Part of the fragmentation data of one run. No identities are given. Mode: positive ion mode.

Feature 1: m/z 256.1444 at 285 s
low, <5%: 105.0632 215.0253 164.0737 144.0982 178.9917
mid, 5-25%: 163.0715 106.0331
high, >25%: 105.0288

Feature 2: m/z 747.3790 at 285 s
low, <5%: 177.1078 319.2395 337.1014 261.1086
mid, 5-25%: 374.2677 357.2650 133.0804
high, >25%: 355.2603 373.2730 356.2647

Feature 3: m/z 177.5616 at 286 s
mid, 5-25%: 77.0392 133.0189 169.0334 130.9991 107.0539 115.0077 147.0271 134.9986
high, >25%: 105.0293 151.0223

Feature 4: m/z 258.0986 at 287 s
low, <5%: 164.0755
mid, 5-25%: 163.0726 215.0188 106.0324 197.0093 178.9979 160.9884
high, >25%: 105.0290

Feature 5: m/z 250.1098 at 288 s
mid, 5-25%: 135.0440 200.0419 182.0436 133.0352 181.0290
high, >25%: 239.0723 105.0291 199.0412 163.0726 221.0627

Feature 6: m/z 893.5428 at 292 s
mid, 5-25%: 89.0538 254.1391 283.1730 210.1084 265.1697
high, >25%: 133.0829 177.1095 215.1366 261.1082 221.1367

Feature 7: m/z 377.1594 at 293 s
mid, 5-25%: 197.0075 105.0279 178.9967 296.0851
high, >25%: 258.0976 215.0192 295.0829 313.0943 197.0804 277.0717

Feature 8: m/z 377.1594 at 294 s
mid, 5-25%: 277.0740 206.0852 178.9979 197.0080
high, >25%: 258.1004 215.0195 295.0803 197.0834 105.0298 313.0947

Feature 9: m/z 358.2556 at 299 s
low, <5%: 144.0946
mid, 5-25%: 95.0795 137.1283 106.0325 81.0648 91.0504 164.0743 85.0238
high, >25%: 105.0296 163.0716

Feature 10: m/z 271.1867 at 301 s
mid, 5-25%: 149.0553 93.0642 199.0429 77.0372 239.1698 109.0587 232.9890 117.0676 159.1191
high, >25%: 105.0292

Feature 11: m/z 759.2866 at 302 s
mid, 5-25%: 177.1073 133.0829 297.1218 585.2650 221.1318 299.1372 741.2700
high, >25%: 583.2511 584.2541 759.2836

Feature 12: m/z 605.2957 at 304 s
mid, 5-25%: 478.1953 289.1536 337.0994 291.1693
high, >25%: 365.1329 166.0823 261.1044 133.0815 366.1360 148.0709

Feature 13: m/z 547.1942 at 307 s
low, <5%: 531.3034 241.1559
mid, 5-25%: 233.0771 530.2932 391.2621 409.2908 409.2678 494.2672
high, >25%: 337.1037 338.1076

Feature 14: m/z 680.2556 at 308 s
low, <5%: 367.1363
mid, 5-25%: 366.1360 338.1056
high, >25%: 365.1342 337.1026

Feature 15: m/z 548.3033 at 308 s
low, <5%: 441.2491 513.2862
mid, 5-25%: 338.1069 409.2708 233.0792 530.2925 391.2599 548.3032 339.1070
high, >25%: 337.1017

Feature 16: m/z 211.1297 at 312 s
low, <5%: 164.0215
mid, 5-25%: 77.0324 91.0490 103.0516 142.0732 152.0159 94.9344 95.0790 153.0582
high, >25%: 105.0298

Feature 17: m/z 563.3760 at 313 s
low, <5%: 365.1332 338.1098 337.1474 209.1396 516.2836 371.0321 260.1133 312.2328
mid, 5-25%: 337.1055
high, >25%: 563.3758

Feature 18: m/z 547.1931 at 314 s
low, <5%: 497.3271
mid, 5-25%: 338.1056 233.0747
high, >25%: 337.1031

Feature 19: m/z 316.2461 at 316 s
mid, 5-25%: 106.0322 150.0611 86.0298 144.0986
high, >25%: 149.0565 105.0287 85.0233

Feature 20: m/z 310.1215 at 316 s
mid, 5-25%: 205.1204 118.0287 117.0135 168.9564 93.0644 145.1003 184.9687
high, >25%: 116.0128 166.9512 100.0173

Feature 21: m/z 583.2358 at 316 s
mid, 5-25%: 464.1951 297.1237
high, >25%: 523.2128 583.2383 463.1915 143.0803 355.2565 524.2160 267.1548 403.1675

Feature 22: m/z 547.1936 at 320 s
low, <5%: 261.1090 337.1851
mid, 5-25%: 233.0757 338.1034 339.1137
high, >25%: 337.1034

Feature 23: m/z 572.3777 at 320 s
low, <5%: 319.2384 245.1514
mid, 5-25%: 356.2653 261.1061 365.1345 374.2742 337.2516
high, >25%: 355.2617 337.1029 373.2717

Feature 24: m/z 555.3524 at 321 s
mid, 5-25%: 373.2718 337.2508 357.2708 221.1487 273.1837 241.1892 137.0606 245.1444
high, >25%: 355.2593 356.2596

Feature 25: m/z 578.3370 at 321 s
mid, 5-25%: 431.2694 366.1384 201.1245 262.1133 432.2740
high, >25%: 337.1026 578.3375 261.1069 338.1037 365.1358

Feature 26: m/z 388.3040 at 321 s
mid, 5-25%: 388.3030 135.1123 121.0955 211.1458 239.1740 171.1199 93.0677 355.2574
high, >25%: 85.0232 144.0988

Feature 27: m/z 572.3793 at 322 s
mid, 5-25%: 356.2662 357.2760 149.0562 337.2529 338.1063
high, >25%: 337.1027 355.2602 261.1070 365.1334 373.2715

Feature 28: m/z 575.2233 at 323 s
low, <5%: 356.2602 373.2737 183.1173
mid, 5-25%: 366.1376 355.2647 262.1060
high, >25%: 337.1032 261.1062 365.1342 338.1064

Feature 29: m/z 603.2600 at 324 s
low, <5%: 262.1135
mid, 5-25%: 261.1079 366.1367 300.1412 287.1370 293.1667 285.1123 303.1352
high, >25%: 365.1341 299.1364

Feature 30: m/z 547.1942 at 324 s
low, <5%: 431.2799 277.1810 261.1092
mid, 5-25%: 233.0754 338.1084
high, >25%: 337.1022

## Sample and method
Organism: Homo sapiens
Instrument: maXis
Study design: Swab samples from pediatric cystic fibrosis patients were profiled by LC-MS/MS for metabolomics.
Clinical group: pediatric cystic fibrosis
Method: maXis LC-MS/MS
Data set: Pediatric CF samples
Tags: Cystic fibrosis, pediatric
